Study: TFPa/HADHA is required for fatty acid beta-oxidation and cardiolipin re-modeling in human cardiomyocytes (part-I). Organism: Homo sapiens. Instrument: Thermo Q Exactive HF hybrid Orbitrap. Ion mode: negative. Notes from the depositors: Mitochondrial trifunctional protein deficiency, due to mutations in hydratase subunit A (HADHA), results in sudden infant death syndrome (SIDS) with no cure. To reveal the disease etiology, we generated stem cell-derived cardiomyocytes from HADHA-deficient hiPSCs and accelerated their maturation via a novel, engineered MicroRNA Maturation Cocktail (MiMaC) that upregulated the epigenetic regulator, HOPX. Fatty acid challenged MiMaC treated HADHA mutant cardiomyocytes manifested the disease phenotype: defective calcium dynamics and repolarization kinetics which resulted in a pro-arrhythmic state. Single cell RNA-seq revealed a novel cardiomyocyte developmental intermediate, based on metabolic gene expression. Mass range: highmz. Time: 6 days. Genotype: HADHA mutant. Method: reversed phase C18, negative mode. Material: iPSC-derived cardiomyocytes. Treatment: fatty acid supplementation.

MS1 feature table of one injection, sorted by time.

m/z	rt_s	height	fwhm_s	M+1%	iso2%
1645.038	270	4.0e4	3	-	-
1495.819	270	3.9e4	2	-	-
1546.059	270	3.3e4	3	71	-
1682.079	270	2.9e4	3	-	-
1258.788	270	2.8e4	4	54	25
1644.024	270	2.0e4	2	-	-
1247.836	270	1.9e4	2	51	-
1301.025	270	1.8e4	2	93	38
1557.027	270	9.2e4	3	-	-
1419.990	270	4.7e4	3	105	-
1603.009	270	4.6e4	3	86	68
1225.782	270	4.4e4	3	67	39
1496.268	270	4.1e4	2	74	43
1477.045	270	2.7e4	4	72	-
1579.000	270	2.5e4	4	-	-
1271.859	270	2.4e4	3	86	62
1711.023	270	2.0e4	2	-	-
1396.064	270	1.6e4	3	-	-
1479.981	270	1.6e4	14	-	-
1393.974	270	1.5e4	2	66	72
1632.051	270	1.0e5	3	105	-
1573.058	270	6.7e4	4	-	-
1360.920	270	5.8e4	3	91	-
1246.835	270	2.2e4	3	-	-
1692.018	271	4.5e4	1	114	-
1521.035	271	2.5e4	3	-	-
1703.096	271	2.2e4	6	-	-
1735.026	271	1.8e4	2	-	-
1495.044	271	1.7e4	1	-	-
1687.019	271	1.6e4	4	92	-
1555.090	271	8.1e4	4	61	-
1771.202	271	6.6e4	2	96	53
1531.010	271	4.6e4	3	102	-
1422.000	271	2.8e4	4	71	-
1395.061	271	2.4e4	4	-	-
1629.029	271	8.6e4	3	-	-
1620.046	271	6.7e4	3	-	-
1835.203	271	2.5e4	2	57	-
1252.796	271	2.5e4	3	-	-
1579.998	271	2.2e4	4	-	-
